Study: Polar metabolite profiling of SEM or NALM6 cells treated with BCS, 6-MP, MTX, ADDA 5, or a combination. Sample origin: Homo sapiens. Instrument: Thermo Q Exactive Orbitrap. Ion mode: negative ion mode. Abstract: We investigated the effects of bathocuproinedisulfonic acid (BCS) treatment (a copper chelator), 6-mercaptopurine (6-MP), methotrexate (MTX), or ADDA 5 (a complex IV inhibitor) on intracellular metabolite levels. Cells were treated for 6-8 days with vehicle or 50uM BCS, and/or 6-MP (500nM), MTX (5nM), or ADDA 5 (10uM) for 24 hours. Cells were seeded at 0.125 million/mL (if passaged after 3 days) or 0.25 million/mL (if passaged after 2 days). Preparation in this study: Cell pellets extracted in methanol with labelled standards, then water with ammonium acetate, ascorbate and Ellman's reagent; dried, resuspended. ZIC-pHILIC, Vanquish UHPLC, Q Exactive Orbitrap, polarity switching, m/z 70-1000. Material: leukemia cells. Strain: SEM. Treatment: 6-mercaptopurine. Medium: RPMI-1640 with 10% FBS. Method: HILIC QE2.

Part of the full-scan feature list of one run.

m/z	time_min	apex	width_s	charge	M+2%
136.042	0.08	8.3e5	14	1	-
106.042	0.08	1.8e5	17	-	-
137.026	0.08	1.4e5	17	-	-
96.960	0.18	1.4e5	6	-	-
111.010	0.23	2.2e5	105	-	-
245.039	0.26	5.0e5	8	1	5
128.037	0.26	4.7e5	81	-	-
213.982	0.26	2.5e5	20	1	-
152.037	0.26	2.0e5	18	-	-
200.999	0.26	1.5e5	106	-	-
124.000	0.26	1.5e5	18	-	-
85.004	0.26	1.5e5	12	-	-
135.031	0.29	4.6e5	46	1	-
75.009	0.29	2.3e5	111	-	-
99.009	0.29	1.7e5	104	-	-
165.021	0.29	1.6e5	105	-	-
166.056	0.31	5.2e5	14	1	-
121.031	0.31	3.0e5	23	-	-
91.022	0.39	2.9e5	26	-	-
143.109	0.39	2.7e5	39	-	-
396.961	0.52	1.4e5	102	-	-
94.981	0.60	2.1e6	6	-	-
116.930	0.78	7.4e5	70	-	-
80.965	0.93	9.4e5	28	-	-
194.907	0.93	3.3e5	93	-	-
213.079	0.96	1.3e5	99	-	-
220.937	0.98	1.3e5	90	-	-
135.947	1.04	3.9e5	133	-	-
137.942	1.04	1.3e5	91	-	-
135.031	1.06	3.8e5	57	-	-
121.031	1.19	3.0e5	48	-	-
93.035	1.22	1.3e5	102	-	-
198.955	1.24	1.7e5	93	-	-
162.961	1.32	1.4e5	90	-	-
166.056	1.63	5.4e5	88	-	-
258.921	1.66	2.0e5	92	-	-
245.972	1.75	3.9e5	86	1	5
865.509	1.79	2.2e5	9	1	-
819.522	1.79	2.2e5	7	1	-
465.305	1.80	1.4e5	9	-	-
883.540	1.81	1.6e6	9	1	-
747.521	1.81	9.9e5	10	1	-
836.550	1.81	9.4e5	10	1	-
810.534	1.81	8.4e5	10	1	-
838.566	1.81	7.5e5	10	1	-
834.533	1.81	7.1e5	12	1	-
812.549	1.81	6.5e5	10	1	29
863.571	1.81	4.9e5	7	1	22
98.398	1.81	4.5e5	10	-	-
775.555	1.81	3.9e5	9	-	-
911.570	1.81	2.6e5	9	1	-
913.585	1.81	2.5e5	9	1	-
98.509	1.81	2.4e5	9	-	-
774.539	1.81	2.1e5	9	-	-
87.619	1.81	2.1e5	7	-	-
867.523	1.81	2.0e5	9	-	-
773.539	1.81	1.5e5	7	-	-
98.396	1.81	1.5e5	9	-	-
909.555	1.81	1.4e5	9	1	-
833.523	1.81	1.3e5	7	-	-
484.306	1.83	1.1e6	9	1	-
393.770	1.83	5.2e5	9	2	-
786.534	1.83	7.9e5	15	1	-
760.519	1.83	7.6e5	9	1	-
861.556	1.83	6.0e5	10	1	-
857.524	1.83	4.5e5	10	1	-
434.309	1.83	3.9e5	8	1	-
626.274	1.83	3.7e5	8	1	-
534.303	1.83	3.1e5	10	-	-
328.287	1.83	3.1e5	7	-	-
473.283	1.83	2.4e5	10	-	-
945.361	1.83	2.4e5	7	1	-
463.265	1.83	2.3e5	7	2	-
456.275	1.83	1.7e5	7	-	-
654.305	1.85	2.2e6	8	1	7
282.281	1.85	3.1e5	8	-	-
697.296	1.85	1.7e5	6	-	-
499.380	1.85	1.3e5	7	-	-
766.545	1.86	1.9e6	39	1	21
750.550	1.86	1.1e6	48	1	16
312.291	1.86	9.0e5	7	1	-
764.528	1.86	8.7e5	29	1	-
284.260	1.86	8.0e5	8	1	-
81.046	1.86	4.7e5	222	-	-
156.014	1.86	1.8e5	102	-	-
254.249	1.86	1.6e5	6	-	-
273.127	1.86	1.5e5	6	-	-
826.564	1.86	1.4e5	6	-	-
339.200	1.88	1.1e6	10	1	-
536.506	1.88	2.9e5	13	1	-
722.517	1.88	8.9e5	28	1	-
744.557	1.88	4.8e5	12	1	-
219.176	1.88	3.3e5	103	-	-
716.527	1.88	2.9e5	6	-	-
867.565	1.88	1.9e5	9	-	-
311.169	1.90	2.2e6	12	1	-
379.198	1.90	5.1e5	4	-	-
282.252	1.90	3.0e5	9	-	-
698.561	1.90	2.8e5	16	-	-
423.223	1.90	1.9e5	3	-	-
846.593	1.91	1.6e6	39	1	-
868.576	1.91	1.3e6	29	1	-
842.561	1.91	1.2e6	31	1	-
818.559	1.91	1.1e6	25	1	-
420.033	1.91	8.1e5	13	-	-
844.576	1.91	7.7e5	16	-	-
871.596	1.91	7.2e5	38	-	-
793.547	1.91	7.0e5	33	1	-
742.542	1.91	5.5e5	39	-	-
822.582	1.91	5.1e5	36	-	-
135.031	1.91	4.2e5	10	-	-
268.983	1.91	3.7e5	3	-	-
108.004	1.91	3.7e5	4	-	-
892.575	1.91	3.6e5	20	-	-
854.597	1.91	3.4e5	28	-	-
738.512	1.91	2.9e5	10	-	-
749.536	1.91	2.8e5	10	-	-
87.009	1.91	2.6e5	106	-	-
303.233	1.91	2.6e5	11	-	-
243.990	1.91	1.7e5	12	-	-
916.571	1.91	1.6e5	7	-	-
184.962	1.91	1.4e5	6	-	-
394.007	1.93	3.7e5	13	-	-
253.218	1.93	2.7e5	13	-	-
299.260	1.93	2.1e5	10	-	-
281.249	1.93	1.6e6	13	-	-
269.249	1.93	9.6e5	9	1	-
297.154	1.93	9.4e5	10	1	-
848.607	1.93	8.2e5	44	-	-
366.982	1.93	7.5e5	13	1	-
363.979	1.93	6.9e5	12	-	-
410.979	1.93	6.0e5	11	-	-
230.995	1.93	5.6e5	10	-	-
261.996	1.93	4.2e5	12	-	-
214.001	1.93	4.2e5	7	-	-
257.990	1.93	4.0e5	14	-	-
866.561	1.93	3.7e5	9	-	-
828.579	1.93	3.7e5	26	-	-
456.964	1.93	3.5e5	7	-	-
798.253	1.93	3.0e5	12	-	-
164.019	1.93	2.9e5	13	-	-
438.992	1.93	2.8e5	11	-	-
894.591	1.93	2.8e5	9	-	-
410.001	1.93	2.6e5	13	-	-
121.001	1.93	2.2e5	6	-	-
267.144	1.93	2.1e5	8	-	-
94.995	1.93	2.1e5	6	-	-
154.995	1.93	2.0e5	6	-	-
699.564	1.93	1.8e5	7	-	-
91.178	1.93	1.7e5	7	-	-
101.061	1.93	1.6e5	7	-	-
98.025	1.93	1.6e5	109	-	-
279.128	1.93	1.3e5	4	-	-
447.135	1.95	1.0e6	12	1	-
279.160	1.95	7.2e5	10	-	-
391.024	1.95	5.7e5	10	-	-
225.011	1.95	5.2e5	10	-	-
382.998	1.95	4.9e5	12	-	-
316.011	1.95	4.4e5	10	-	-
689.156	1.95	2.1e5	10	-	-
673.485	1.95	1.6e5	7	-	-
224.003	1.96	2.1e6	10	1	24
168.967	1.96	1.8e6	13	-	-
792.543	1.96	1.5e6	33	-	-
124.000	1.96	1.3e6	17	-	-
305.019	1.96	1.1e6	12	1	16
337.013	1.96	9.9e5	10	-	-
151.982	1.96	9.5e5	12	-	-
185.970	1.96	9.2e5	19	-	-
179.018	1.96	7.6e5	16	-	-
94.753	1.96	7.2e5	13	-	-
251.096	1.96	4.8e5	6	-	-
182.029	1.96	4.6e5	10	-	-
154.997	1.96	4.4e5	9	-	-
248.582	1.96	4.2e5	8	-	-
423.225	1.96	4.2e5	5	-	-
150.016	1.96	4.2e5	12	-	-
195.140	1.96	3.8e5	12	-	-
269.212	1.96	3.6e5	10	-	-
262.988	1.96	3.5e5	6	-	-
856.613	1.96	3.5e5	36	-	-
388.062	1.96	3.5e5	9	-	-
872.603	1.96	3.4e5	29	-	-
105.752	1.96	3.3e5	13	-	-
229.987	1.96	3.3e5	10	-	-
154.964	1.96	3.3e5	12	-	-
305.977	1.96	3.2e5	3	-	-
107.992	1.96	3.0e5	9	-	-
168.985	1.96	2.8e5	12	-	-
303.016	1.96	2.8e5	10	-	-
277.975	1.96	2.6e5	12	-	-
778.569	1.96	2.1e5	9	-	-
421.038	1.96	1.8e5	6	-	-
243.036	1.96	1.6e5	6	-	-
275.021	1.96	1.5e5	13	-	-
616.474	1.96	1.4e5	19	-	-
241.218	1.97	6.5e5	12	-	-
289.024	1.97	4.3e5	8	-	-
341.061	1.97	3.7e5	6	-	-
278.983	1.97	3.5e5	10	-	-
379.984	1.97	3.4e5	13	-	-
288.016	1.97	3.3e5	9	-	-
426.987	1.97	1.7e5	13	-	-
227.202	1.98	1.4e6	13	1	-
408.981	1.98	1.3e6	10	1	-
290.991	1.98	9.9e5	8	-	-
212.003	1.98	8.3e5	12	-	-
122.992	1.98	6.8e5	16	-	-
277.991	1.98	6.7e5	6	-	-
135.988	1.98	5.9e5	14	-	-
193.161	1.98	5.8e5	12	-	-
94.115	1.98	5.8e5	10	-	-
239.130	1.98	5.4e5	7	-	-
195.013	1.98	3.6e5	10	-	-
258.977	1.98	3.0e5	10	-	-
297.244	1.98	3.0e5	10	-	-
275.013	1.98	2.8e5	9	-	-
279.233	1.98	2.7e5	11	-	-
283.256	1.98	2.4e5	6	-	-
529.277	1.98	2.1e5	10	-	-
416.947	1.98	2.1e5	16	-	-
337.023	1.98	2.1e5	6	-	-
325.167	1.98	2.0e5	10	-	-
307.971	1.98	1.5e5	7	-	-
272.021	1.98	1.4e5	6	-	-
244.998	1.98	1.4e5	4	-	-
227.998	1.98	1.4e5	7	-	-
248.080	2.00	1.4e6	10	-	-
277.181	2.00	8.9e5	12	-	-
236.106	2.00	2.7e5	12	-	-
435.359	2.00	2.6e5	7	-	-
244.017	2.00	1.8e5	7	-	-
425.004	2.00	1.7e6	7	-	-
821.578	2.00	1.4e6	51	-	-
199.171	2.00	1.3e6	13	1	-
870.591	2.00	1.3e6	38	-	-
274.003	2.00	1.2e6	10	-	-
334.002	2.00	7.4e5	10	-	-
378.807	2.00	6.4e5	8	1	-
318.999	2.00	5.2e5	12	-	-
213.187	2.00	5.2e5	13	-	-
205.161	2.00	5.0e5	19	-	-
383.009	2.00	4.8e5	13	-	-
269.140	2.00	4.1e5	7	-	-
860.615	2.00	3.8e5	23	1	-
223.029	2.00	3.7e5	10	-	-
221.155	2.00	3.4e5	5	-	-
849.611	2.00	3.4e5	38	-	-
249.186	2.00	3.0e5	9	-	-
295.155	2.00	2.8e5	10	-	-
235.122	2.00	2.8e5	25	-	-
485.993	2.00	2.7e5	12	-	-
506.979	2.00	2.7e5	14	-	-
239.060	2.00	2.5e5	13	-	-
235.171	2.00	2.5e5	17	-	-
247.171	2.00	2.4e5	8	-	-
94.113	2.00	2.3e5	13	-	-
354.102	2.00	2.2e5	10	-	-
394.026	2.00	2.1e5	9	-	-
257.176	2.00	2.0e5	6	-	-
277.145	2.00	1.8e5	3	-	-
482.255	2.02	4.0e5	15	-	-
352.981	2.02	3.3e5	16	-	-
422.762	2.02	3.0e5	7	-	-
469.366	2.02	2.9e5	12	-	-
227.166	2.02	2.7e5	13	-	-
321.002	2.02	2.1e5	13	-	-
210.042	2.03	7.2e5	22	-	-
528.273	2.03	5.5e5	13	-	-
332.975	2.03	5.2e5	13	-	-
271.228	2.03	5.1e5	10	-	-
764.568	2.03	4.0e5	34	-	-
227.018	2.03	3.5e5	6	-	-
223.135	2.03	3.4e5	12	-	-
241.182	2.03	3.1e5	10	-	-
278.184	2.03	2.6e5	9	-	-
255.197	2.03	2.5e5	9	-	-
840.545	2.03	2.3e5	9	-	-
117.021	2.03	2.2e5	29	-	-
894.590	2.03	1.9e5	23	-	-
138.987	2.03	1.7e5	7	-	-
311.178	2.03	1.4e5	9	-	-
184.962	2.03	1.3e5	6	-	-
280.164	2.03	1.3e5	7	-	-
243.161	2.03	1.3e5	9	-	-
283.192	2.03	1.2e5	7	-	-
249.150	2.05	4.4e5	10	1	-
333.035	2.05	1.9e5	4	-	-
393.023	2.05	6.0e5	12	-	-
233.155	2.05	5.4e5	12	-	-
209.156	2.05	4.3e5	13	-	-
251.483	2.05	3.9e5	6	-	-
135.031	2.05	2.9e5	6	-	-
738.511	2.05	2.8e5	15	-	-
211.135	2.05	2.6e5	10	-	-
213.079	2.05	2.4e5	23	-	-
806.596	2.05	2.3e5	26	-	-
437.268	2.05	1.9e5	15	-	-
896.606	2.05	1.8e5	23	-	-
812.548	2.05	1.7e5	13	-	-
255.161	2.05	1.6e5	9	-	-
640.905	2.05	1.6e5	4	-	-
285.207	2.07	1.6e5	12	-	-
456.974	2.08	1.6e6	13	1	47
349.978	2.08	1.1e6	12	-	-
185.156	2.08	6.4e5	14	-	-
258.008	2.08	4.8e5	21	-	-
153.993	2.08	3.2e5	6	-	-
91.022	2.08	3.2e5	109	-	-
378.817	2.08	3.0e5	6	-	-
241.073	2.08	3.0e5	12	-	-
482.757	2.08	2.4e5	19	-	-
243.197	2.08	2.3e5	16	-	-
435.253	2.08	1.7e5	13	-	-
252.482	2.08	1.7e5	9	-	-
229.145	2.08	1.7e5	10	-	-
334.972	2.08	1.7e5	9	-	-
548.966	2.09	2.0e6	12	-	-
503.974	2.09	4.2e5	13	-	-
639.901	2.09	3.1e5	13	-	-
763.566	2.10	8.3e5	35	-	-
270.208	2.10	6.6e5	10	-	-
213.151	2.10	3.2e5	12	-	-
300.045	2.10	2.5e5	16	-	-
185.113	2.10	2.1e5	25	-	-
500.279	2.10	1.9e5	15	-	-
241.145	2.10	1.9e5	16	-	-
409.237	2.10	1.7e5	13	-	-
376.974	2.10	1.6e5	10	-	-
262.064	2.10	1.5e5	10	-	-
134.896	2.10	1.5e5	6	-	-
498.290	2.12	6.4e5	12	1	-
253.145	2.12	2.2e5	9	-	-
212.076	2.12	1.9e6	217	-	-
556.327	2.12	4.2e5	13	1	-
350.985	2.12	3.9e5	10	-	-
290.106	2.12	3.6e5	10	-	-
582.343	2.12	3.4e5	13	1	-
286.066	2.12	2.3e5	8	-	-
140.019	2.12	2.1e5	10	-	-
270.171	2.12	1.8e5	10	-	-
499.100	2.12	1.5e5	10	-	-
857.617	2.12	1.4e5	17	-	-
115.041	2.12	1.3e5	9	-	-
411.160	2.12	1.3e5	4	-	-
249.033	2.12	1.3e5	8	-	-
99.009	2.12	1.3e5	19	-	-
165.042	2.15	1.2e6	12	-	-
138.003	2.15	7.9e5	15	-	-
584.358	2.15	5.9e5	15	1	-
221.083	2.15	4.2e5	11	-	-
177.093	2.15	3.5e5	15	-	-
135.031	2.15	3.5e5	6	-	-
199.135	2.15	2.6e5	15	-	-
149.011	2.15	2.4e5	13	-	-
201.114	2.15	2.3e5	13	-	-
256.192	2.15	2.3e5	9	-	-
752.559	2.15	2.0e5	22	-	-
743.546	2.15	1.9e5	22	-	-
124.024	2.15	1.7e5	9	-	-
271.211	2.15	1.6e5	7	-	-
227.130	2.15	1.5e5	14	-	-
757.100	2.15	1.5e5	7	-	-
166.042	2.15	1.4e5	6	-	-
227.018	2.15	1.4e5	6	-	-
699.501	2.15	1.4e5	7	-	-
301.012	2.15	1.3e5	9	-	-
289.102	2.17	1.9e6	10	-	-
591.945	2.17	1.7e5	12	-	-
604.327	2.17	1.5e5	15	-	-
332.072	2.17	6.9e5	12	1	-
229.959	2.17	3.4e5	13	-	-
117.036	2.17	1.8e5	6	-	-
75.009	2.17	1.6e5	22	-	-
376.062	2.19	5.0e5	13	1	-
318.968	2.19	1.8e5	13	-	-
316.040	2.20	1.0e6	12	1	-
212.013	2.20	7.7e5	10	-	-
211.099	2.20	3.1e5	10	-	-
269.105	2.20	2.9e5	10	-	-
254.040	2.20	2.1e5	12	-	-
215.166	2.20	1.9e5	12	-	-
778.567	2.20	1.8e5	19	-	-
167.109	2.20	1.6e5	16	-	-
153.094	2.20	1.4e5	7	-	-
448.082	2.20	1.3e5	10	-	-
272.051	2.22	2.0e6	13	1	10
123.016	2.22	9.4e5	13	-	-
225.150	2.22	2.6e5	11	-	-
136.024	2.22	2.5e5	12	-	-
167.039	2.22	2.4e5	15	-	-
288.045	2.22	2.4e5	22	-	-
214.010	2.22	2.1e5	13	-	-
214.182	2.22	1.3e5	9	-	-
274.066	2.22	1.3e5	9	-	-
334.033	2.24	5.5e5	11	1	-
307.112	2.24	1.5e5	9	-	-
151.011	2.25	1.6e6	13	-	-
770.059	2.25	7.9e5	13	1	22
152.019	2.25	6.7e5	12	-	-
